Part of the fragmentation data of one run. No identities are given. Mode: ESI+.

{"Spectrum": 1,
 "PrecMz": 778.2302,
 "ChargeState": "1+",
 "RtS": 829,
 "mz_values": [281.074, 355.110, 371.173, 373.168, 429.060, 431.132, 446.252, 447.164, 503.129, 504.141, 505.083, 521.120, 741.857, 743.118],
 "intensity_values": [80, 71, 113, 154, 84, 93, 111, 129, 146, 126, 355, 95, 65, 999]}

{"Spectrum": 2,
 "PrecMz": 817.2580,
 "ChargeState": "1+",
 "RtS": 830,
 "mz_values": [282.961, 535.456, 557.473, 575.595],
 "intensity_values": [999, 284, 269, 62]}

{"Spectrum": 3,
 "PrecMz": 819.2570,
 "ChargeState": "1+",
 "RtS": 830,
 "mz_values": [130.066, 138.964, 161.024, 170.054, 174.942, 255.076, 261.242, 283.019, 284.022, 285.023, 359.801, 484.111, 536.477, 537.479],
 "intensity_values": [45, 49, 50, 49, 52, 51, 45, 999, 346, 130, 50, 51, 130, 180]}

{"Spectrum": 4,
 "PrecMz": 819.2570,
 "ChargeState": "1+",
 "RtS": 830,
 "mz_values": [282.977, 284.003, 285.009, 535.422, 536.487, 537.586, 558.464, 559.475],
 "intensity_values": [999, 310, 117, 56, 234, 111, 176, 48]}

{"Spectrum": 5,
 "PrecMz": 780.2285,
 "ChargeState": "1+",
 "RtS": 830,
 "mz_values": [283.030, 299.027, 357.077, 373.154, 431.031, 447.142, 448.046, 449.104, 505.012, 506.038, 507.041, 695.602, 744.262, 745.118],
 "intensity_values": [65, 86, 114, 109, 131, 95, 62, 77, 145, 122, 217, 154, 146, 999]}

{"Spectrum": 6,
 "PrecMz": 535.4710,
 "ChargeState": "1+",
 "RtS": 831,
 "mz_values": [121.072, 123.069, 135.098, 137.115, 151.069, 191.217, 209.192, 253.230, 265.233, 461.452, 535.463],
 "intensity_values": [43, 34, 55, 25, 15, 64, 240, 176, 39, 31, 999]}

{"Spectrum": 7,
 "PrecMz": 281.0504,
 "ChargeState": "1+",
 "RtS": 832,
 "mz_values": [150.073, 151.125, 168.054, 206.229, 207.122, 208.088, 221.201, 225.185, 235.122, 245.191, 263.256, 264.267, 265.065, 267.132],
 "intensity_values": [323, 85, 135, 422, 999, 102, 202, 115, 119, 486, 825, 142, 112, 97]}

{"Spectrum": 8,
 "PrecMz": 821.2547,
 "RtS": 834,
 "mz_values": [283.178, 283.993, 285.002, 326.931, 376.134, 536.398, 567.265, 602.375, 652.295, 736.402, 763.097, 802.698, 803.637, 804.442],
 "intensity_values": [467, 841, 653, 238, 337, 275, 343, 428, 219, 299, 428, 794, 999, 990]}

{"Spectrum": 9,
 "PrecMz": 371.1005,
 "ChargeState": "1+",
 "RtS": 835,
 "mz_values": [149.045, 266.999, 268.978, 281.051, 285.009, 299.062, 339.039, 355.070],
 "intensity_values": [59, 970, 41, 123, 999, 54, 49, 975]}

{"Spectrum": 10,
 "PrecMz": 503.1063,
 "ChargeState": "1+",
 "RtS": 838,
 "mz_values": [147.066, 149.045, 221.084, 239.094, 281.051, 299.062, 326.966, 341.018, 344.977, 359.027, 415.037],
 "intensity_values": [457, 662, 232, 41, 999, 466, 297, 232, 219, 76, 437]}

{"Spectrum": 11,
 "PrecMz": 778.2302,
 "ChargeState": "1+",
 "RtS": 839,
 "mz_values": [355.171, 371.064, 372.067, 373.098, 429.159, 431.037, 445.190, 446.159, 447.027, 502.954, 505.086, 521.124, 741.943, 743.077],
 "intensity_values": [118, 137, 117, 201, 62, 137, 103, 93, 151, 118, 331, 79, 123, 999]}

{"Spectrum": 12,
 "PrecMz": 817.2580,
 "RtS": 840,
 "mz_values": [283.008, 535.570, 557.573, 575.550, 609.412, 799.661],
 "intensity_values": [999, 331, 329, 57, 43, 58]}

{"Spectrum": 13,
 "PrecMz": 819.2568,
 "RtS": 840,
 "mz_values": [203.139, 283.094, 534.331, 535.532, 558.503, 609.479, 675.046, 732.210, 737.251, 752.693, 759.626, 761.185, 762.024, 801.515],
 "intensity_values": [109, 999, 180, 150, 165, 380, 195, 513, 150, 122, 283, 204, 236, 293]}

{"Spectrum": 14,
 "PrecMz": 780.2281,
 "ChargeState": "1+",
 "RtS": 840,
 "mz_values": [357.123, 371.079, 373.247, 433.183, 447.084, 505.104, 506.221, 507.158, 521.040, 523.059, 695.685, 729.216, 744.482, 745.235],
 "intensity_values": [87, 107, 180, 77, 131, 224, 79, 258, 79, 171, 156, 68, 435, 999]}

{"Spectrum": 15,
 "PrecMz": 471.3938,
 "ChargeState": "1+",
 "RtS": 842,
 "mz_values": [177.117, 193.106, 205.087, 456.389],
 "intensity_values": [88, 393, 999, 81]}

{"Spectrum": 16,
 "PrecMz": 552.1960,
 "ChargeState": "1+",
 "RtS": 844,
 "mz_values": [207.032, 221.084, 223.063, 225.044, 266.999, 281.051, 285.009, 299.060, 341.017, 355.070, 359.028, 371.096, 429.092],
 "intensity_values": [53, 144, 447, 57, 142, 354, 114, 143, 213, 999, 77, 45, 42]}

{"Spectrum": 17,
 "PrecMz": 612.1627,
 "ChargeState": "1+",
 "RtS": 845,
 "mz_values": [147.066, 149.045, 221.085, 223.063, 225.042, 281.051, 299.062, 341.017, 355.070, 400.984, 418.996, 458.972, 475.003, 553.364],
 "intensity_values": [650, 999, 184, 421, 93, 776, 266, 123, 702, 525, 124, 120, 404, 128]}

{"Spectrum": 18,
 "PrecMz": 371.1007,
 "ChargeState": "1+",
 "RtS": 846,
 "mz_values": [149.045, 266.999, 281.051, 285.010, 299.063, 339.039, 355.070],
 "intensity_values": [66, 999, 126, 939, 60, 45, 952]}

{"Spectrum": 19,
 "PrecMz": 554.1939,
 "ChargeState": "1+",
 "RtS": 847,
 "mz_values": [143.013, 207.034, 223.064, 230.177, 281.053, 283.048, 343.012, 355.070, 356.069, 357.068, 391.712, 393.726, 435.142, 467.100],
 "intensity_values": [150, 166, 617, 146, 283, 279, 172, 602, 286, 999, 162, 139, 142, 155]}

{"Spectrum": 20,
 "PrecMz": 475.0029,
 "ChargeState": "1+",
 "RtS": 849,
 "mz_values": [141.180, 207.017, 208.140, 356.836, 390.225, 414.865, 417.158, 418.216, 419.297, 456.752, 457.440, 458.453, 459.097, 460.063],
 "intensity_values": [158, 175, 132, 140, 175, 446, 241, 174, 320, 378, 707, 166, 999, 491]}

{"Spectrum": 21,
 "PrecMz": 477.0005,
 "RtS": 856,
 "mz_values": [107.051, 123.986, 131.017, 177.150, 188.020, 325.683, 357.146, 362.214, 445.461, 460.973, 477.002],
 "intensity_values": [20, 23, 24, 19, 20, 22, 68, 22, 22, 37, 999]}

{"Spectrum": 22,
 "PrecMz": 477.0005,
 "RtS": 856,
 "mz_values": [391.930, 393.095, 403.027, 416.123, 417.096, 419.186, 421.466, 441.152, 445.164, 458.410, 459.265, 460.183, 460.913, 468.687],
 "intensity_values": [91, 70, 60, 114, 238, 160, 78, 93, 73, 136, 999, 580, 215, 176]}

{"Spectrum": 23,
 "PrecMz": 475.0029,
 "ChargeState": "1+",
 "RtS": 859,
 "mz_values": [307.234, 357.189, 387.080, 414.428, 415.147, 416.237, 417.231, 418.425, 419.317, 439.174, 456.325, 457.285, 458.964, 463.899],
 "intensity_values": [182, 162, 229, 441, 566, 246, 404, 433, 763, 460, 305, 999, 523, 161]}

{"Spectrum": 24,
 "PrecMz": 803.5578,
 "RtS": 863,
 "mz_values": [203.105, 219.115, 220.130, 221.187, 729.456, 730.448, 784.487, 785.890, 786.504],
 "intensity_values": [48, 999, 795, 164, 62, 113, 45, 310, 519]}

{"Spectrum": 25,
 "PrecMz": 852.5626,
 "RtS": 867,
 "mz_values": [465.264, 634.305, 734.818, 765.585, 768.382, 792.882, 793.805, 794.956, 796.474, 808.626, 809.812, 816.687, 834.648, 835.508],
 "intensity_values": [284, 687, 259, 999, 443, 467, 535, 307, 231, 457, 310, 605, 921, 655]}

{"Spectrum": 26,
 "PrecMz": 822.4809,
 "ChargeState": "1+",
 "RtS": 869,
 "mz_values": [300.149, 386.221, 518.282, 548.307, 604.317, 763.561, 764.547, 766.479, 804.558, 805.587],
 "intensity_values": [82, 114, 226, 40, 999, 61, 47, 544, 68, 45]}

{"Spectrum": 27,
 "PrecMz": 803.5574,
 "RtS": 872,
 "mz_values": [203.210, 219.187, 220.186, 221.184, 729.216, 730.452, 784.981, 786.408],
 "intensity_values": [50, 999, 821, 177, 77, 145, 131, 880]}

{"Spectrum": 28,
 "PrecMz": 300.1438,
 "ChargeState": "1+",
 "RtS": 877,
 "mz_values": [138.084, 156.086, 199.139, 205.113, 218.970, 223.127, 240.048, 241.119, 242.175, 245.090, 256.195, 269.302, 282.158, 283.240],
 "intensity_values": [109, 171, 114, 94, 87, 118, 452, 237, 257, 103, 173, 158, 710, 999]}

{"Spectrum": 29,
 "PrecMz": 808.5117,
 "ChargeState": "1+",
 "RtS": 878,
 "mz_values": [241.189, 242.157, 370.160, 371.102, 372.155, 588.401, 589.419, 590.344, 723.374, 748.191, 749.673, 752.233, 772.524, 790.491],
 "intensity_values": [89, 119, 430, 402, 175, 219, 738, 999, 88, 93, 95, 473, 123, 86]}

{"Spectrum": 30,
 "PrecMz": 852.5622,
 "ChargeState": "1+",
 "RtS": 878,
 "mz_values": [122.013, 162.970, 184.073, 337.904, 348.352, 370.060, 522.398, 566.063, 669.492, 695.919, 732.571, 772.685, 816.123],
 "intensity_values": [107, 98, 999, 109, 92, 119, 117, 101, 119, 111, 155, 123, 126]}

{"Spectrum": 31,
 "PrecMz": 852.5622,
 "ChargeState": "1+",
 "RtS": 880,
 "mz_values": [287.074, 634.495, 736.133, 767.629, 792.441, 793.333, 794.435, 795.347, 796.609, 816.229, 817.363, 834.370, 835.274, 835.896],
 "intensity_values": [344, 232, 242, 568, 826, 421, 999, 243, 244, 499, 297, 488, 678, 259]}

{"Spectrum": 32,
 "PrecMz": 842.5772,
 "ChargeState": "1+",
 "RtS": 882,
 "mz_values": [464.233, 485.187, 753.591, 757.149, 758.110, 774.650, 782.720, 783.698, 784.751, 785.569, 806.175, 823.080, 824.687, 825.619],
 "intensity_values": [195, 150, 165, 575, 184, 206, 757, 572, 497, 221, 340, 140, 999, 144]}

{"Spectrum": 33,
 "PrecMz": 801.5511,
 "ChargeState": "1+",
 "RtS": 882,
 "mz_values": [115.989, 162.132, 162.937, 184.073, 185.076, 202.926, 219.175, 248.863, 396.169, 407.427, 596.755, 615.729, 796.128, 801.562],
 "intensity_values": [54, 67, 56, 999, 100, 57, 134, 55, 47, 53, 59, 47, 47, 52]}

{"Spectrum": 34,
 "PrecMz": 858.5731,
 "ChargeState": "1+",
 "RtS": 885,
 "mz_values": [183.883, 742.395, 755.227, 773.181, 798.239, 798.931, 799.668, 800.522, 801.130, 814.383, 822.660, 826.315, 840.453, 841.359],
 "intensity_values": [174, 625, 178, 840, 577, 261, 999, 261, 251, 174, 493, 285, 565, 374]}

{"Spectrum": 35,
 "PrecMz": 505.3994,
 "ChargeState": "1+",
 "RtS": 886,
 "mz_values": [385.161, 407.285, 408.289, 420.038, 445.032, 446.523, 447.253, 448.075, 461.275, 463.403, 469.059, 487.367, 488.346, 496.911],
 "intensity_values": [119, 651, 221, 187, 262, 243, 252, 123, 104, 145, 184, 502, 466, 999]}

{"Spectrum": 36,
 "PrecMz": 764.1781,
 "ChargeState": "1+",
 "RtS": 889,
 "mz_values": [149.045, 184.073, 198.226, 204.056, 226.198, 246.154, 280.703, 416.754, 536.969, 592.417],
 "intensity_values": [452, 777, 334, 346, 374, 317, 357, 310, 999, 341]}

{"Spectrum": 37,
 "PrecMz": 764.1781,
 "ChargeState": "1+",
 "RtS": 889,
 "mz_values": [657.171, 729.101, 746.375, 747.182],
 "intensity_values": [116, 191, 321, 999]}

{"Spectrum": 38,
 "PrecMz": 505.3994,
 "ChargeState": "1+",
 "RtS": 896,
 "mz_values": [282.246, 342.955, 349.007, 385.355, 408.415, 420.897, 445.201, 447.025, 448.128, 469.117, 487.442, 488.183, 489.084, 496.997],
 "intensity_values": [104, 134, 106, 106, 110, 247, 387, 404, 305, 196, 558, 710, 173, 999]}

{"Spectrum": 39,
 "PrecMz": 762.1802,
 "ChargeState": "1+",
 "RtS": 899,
 "mz_values": [147.066, 149.045, 184.073, 221.084, 223.064, 281.051, 355.070, 400.985, 415.037, 418.996, 460.950, 475.003, 489.055, 534.970],
 "intensity_values": [183, 271, 228, 159, 244, 267, 344, 999, 207, 174, 113, 353, 197, 200]}

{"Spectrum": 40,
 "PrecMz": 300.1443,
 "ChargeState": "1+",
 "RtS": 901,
 "mz_values": [139.178, 168.132, 171.091, 186.054, 214.848, 223.011, 240.837, 242.175, 254.283, 261.788, 263.914, 267.103, 282.257, 283.261],
 "intensity_values": [75, 88, 68, 194, 284, 75, 200, 290, 90, 175, 89, 110, 360, 999]}

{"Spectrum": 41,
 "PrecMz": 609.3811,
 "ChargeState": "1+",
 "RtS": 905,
 "mz_values": [363.196, 419.308, 471.499, 475.347, 523.791, 524.788, 549.283, 550.935, 551.552, 553.371, 571.553, 590.457, 591.674, 592.445],
 "intensity_values": [263, 868, 82, 999, 167, 94, 135, 221, 233, 381, 156, 124, 627, 361]}

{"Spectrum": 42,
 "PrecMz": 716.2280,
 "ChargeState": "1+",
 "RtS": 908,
 "mz_values": [147.066, 149.045, 223.064, 225.043, 237.079, 266.999, 281.051, 285.010, 299.062, 341.018, 355.070, 359.029, 371.102, 429.089],
 "intensity_values": [48, 101, 136, 63, 608, 165, 278, 175, 114, 536, 999, 223, 61, 161]}

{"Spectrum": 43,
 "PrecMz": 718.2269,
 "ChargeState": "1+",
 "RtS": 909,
 "mz_values": [237.079, 238.080, 239.076, 266.999, 281.051, 285.010, 341.017, 342.018, 343.016, 355.070, 356.070, 357.068, 359.029, 361.025],
 "intensity_values": [965, 293, 318, 213, 311, 259, 533, 288, 516, 978, 569, 999, 230, 244]}

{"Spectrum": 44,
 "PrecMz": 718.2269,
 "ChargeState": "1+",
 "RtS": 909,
 "mz_values": [355.093, 357.097, 371.119, 372.103, 373.110, 429.114, 430.137, 431.091, 445.125, 446.130, 447.114, 653.117, 669.088, 683.232],
 "intensity_values": [116, 100, 76, 83, 104, 230, 184, 459, 133, 97, 287, 97, 999, 438]}

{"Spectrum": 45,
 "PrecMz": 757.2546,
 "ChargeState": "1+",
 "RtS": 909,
 "mz_values": [97.910, 109.966, 114.031, 142.878, 165.070, 184.073, 185.077, 344.235, 347.335, 452.112, 457.206, 560.888, 657.677, 706.208],
 "intensity_values": [58, 55, 60, 55, 54, 999, 110, 58, 64, 64, 125, 62, 72, 61]}

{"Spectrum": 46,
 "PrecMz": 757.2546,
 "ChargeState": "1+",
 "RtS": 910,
 "mz_values": [184.076, 419.364, 457.274, 495.172, 671.287, 673.158, 694.467, 697.361, 699.306, 700.152, 701.520, 714.657, 721.024, 739.583],
 "intensity_values": [990, 215, 374, 220, 724, 248, 249, 999, 643, 355, 294, 305, 549, 382]}

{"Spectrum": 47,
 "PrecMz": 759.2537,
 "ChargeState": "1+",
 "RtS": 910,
 "mz_values": [184.012, 281.005, 459.278, 635.620, 673.482, 674.466, 675.076, 698.775, 699.492, 700.488, 701.337, 722.922, 740.408, 741.571],
 "intensity_values": [492, 314, 286, 287, 254, 290, 314, 287, 831, 375, 612, 471, 272, 999]}

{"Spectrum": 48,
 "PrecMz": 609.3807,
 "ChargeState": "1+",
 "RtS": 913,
 "mz_values": [184.045, 363.274, 419.332, 475.324, 527.108, 546.988, 549.028, 550.837, 553.447, 566.186, 590.514, 591.420, 592.484, 594.161],
 "intensity_values": [903, 138, 246, 192, 136, 230, 298, 175, 158, 160, 820, 999, 254, 142]}

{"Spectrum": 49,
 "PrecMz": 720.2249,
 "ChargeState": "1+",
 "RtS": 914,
 "mz_values": [357.151, 373.040, 429.300, 430.141, 431.094, 432.064, 433.135, 447.176, 448.102, 449.063, 655.185, 669.648, 671.088, 685.172],
 "intensity_values": [71, 112, 67, 64, 273, 147, 247, 144, 74, 126, 71, 94, 999, 396]}

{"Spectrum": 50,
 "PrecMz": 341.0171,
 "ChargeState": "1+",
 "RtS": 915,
 "mz_values": [324.987, 326.965, 341.018],
 "intensity_values": [181, 8, 999]}

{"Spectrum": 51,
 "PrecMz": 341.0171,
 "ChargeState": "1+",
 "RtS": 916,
 "mz_values": [209.135, 253.252, 267.262, 280.306, 281.281, 285.353, 295.127, 298.275, 299.073, 305.291, 322.393, 323.324, 325.010, 326.003],
 "intensity_values": [79, 44, 68, 97, 47, 208, 46, 40, 63, 97, 108, 167, 999, 574]}

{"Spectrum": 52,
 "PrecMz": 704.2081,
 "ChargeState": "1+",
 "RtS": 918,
 "mz_values": [149.045, 207.033, 223.064, 225.044, 266.999, 281.051, 285.010, 299.062, 341.018, 355.070, 359.029, 371.101, 429.089],
 "intensity_values": [47, 69, 326, 82, 189, 344, 184, 140, 302, 999, 119, 60, 80]}

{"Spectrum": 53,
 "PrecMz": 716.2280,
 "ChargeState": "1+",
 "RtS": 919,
 "mz_values": [147.066, 149.044, 221.084, 223.064, 225.043, 237.079, 266.999, 281.051, 285.010, 299.062, 341.017, 355.070, 359.029, 429.089],
 "intensity_values": [44, 103, 56, 147, 63, 630, 170, 289, 163, 117, 566, 999, 225, 150]}

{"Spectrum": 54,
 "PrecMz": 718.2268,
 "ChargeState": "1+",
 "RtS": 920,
 "mz_values": [356.012, 357.079, 370.995, 372.959, 429.068, 430.035, 431.037, 445.268, 446.178, 447.044, 521.095, 653.141, 668.969, 683.088],
 "intensity_values": [65, 108, 108, 117, 152, 155, 481, 92, 120, 248, 79, 88, 999, 529]}

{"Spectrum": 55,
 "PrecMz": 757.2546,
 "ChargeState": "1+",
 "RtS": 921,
 "mz_values": [184.020, 457.238, 641.034, 669.212, 672.002, 672.866, 697.553, 698.558, 699.641, 711.747, 714.136, 721.260, 739.498, 740.478],
 "intensity_values": [999, 244, 293, 280, 489, 365, 674, 756, 469, 278, 248, 735, 670, 396]}

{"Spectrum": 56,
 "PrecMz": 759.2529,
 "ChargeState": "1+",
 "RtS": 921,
 "mz_values": [184.154, 280.978, 503.055, 504.127, 641.127, 673.438, 677.344, 696.610, 699.530, 700.641, 701.409, 703.089, 723.449, 741.574],
 "intensity_values": [249, 350, 196, 389, 284, 200, 306, 198, 503, 740, 622, 199, 411, 999]}

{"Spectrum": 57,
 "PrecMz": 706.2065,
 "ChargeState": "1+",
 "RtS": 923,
 "mz_values": [223.064, 224.064, 225.058, 266.999, 281.051, 282.052, 283.048, 285.010, 341.017, 342.018, 343.015, 355.070, 356.070, 357.068],
 "intensity_values": [499, 165, 194, 274, 424, 213, 275, 201, 222, 140, 257, 920, 511, 999]}

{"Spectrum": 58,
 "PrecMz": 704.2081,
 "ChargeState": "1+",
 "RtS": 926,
 "mz_values": [184.073, 207.032, 223.064, 225.044, 266.999, 281.051, 285.010, 299.062, 341.018, 355.070, 359.027, 371.102, 429.088],
 "intensity_values": [121, 57, 348, 67, 158, 313, 164, 132, 275, 999, 117, 42, 72]}

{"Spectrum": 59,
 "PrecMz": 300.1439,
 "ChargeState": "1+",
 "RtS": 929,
 "mz_values": [168.217, 181.070, 188.186, 229.045, 235.115, 241.217, 242.159, 245.265, 258.075, 262.008, 282.178, 283.230, 284.180, 285.128],
 "intensity_values": [45, 60, 131, 67, 66, 119, 48, 66, 75, 92, 236, 999, 53, 44]}

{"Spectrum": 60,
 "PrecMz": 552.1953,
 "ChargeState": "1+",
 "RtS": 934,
 "mz_values": [296.320, 467.149, 470.299, 492.534, 493.430, 494.083, 495.603, 496.293, 509.090, 515.938, 521.924, 533.520, 534.733, 535.387],
 "intensity_values": [135, 223, 864, 124, 196, 161, 303, 999, 134, 231, 148, 166, 525, 906]}

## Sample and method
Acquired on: LTQ Velos ETD
Preparation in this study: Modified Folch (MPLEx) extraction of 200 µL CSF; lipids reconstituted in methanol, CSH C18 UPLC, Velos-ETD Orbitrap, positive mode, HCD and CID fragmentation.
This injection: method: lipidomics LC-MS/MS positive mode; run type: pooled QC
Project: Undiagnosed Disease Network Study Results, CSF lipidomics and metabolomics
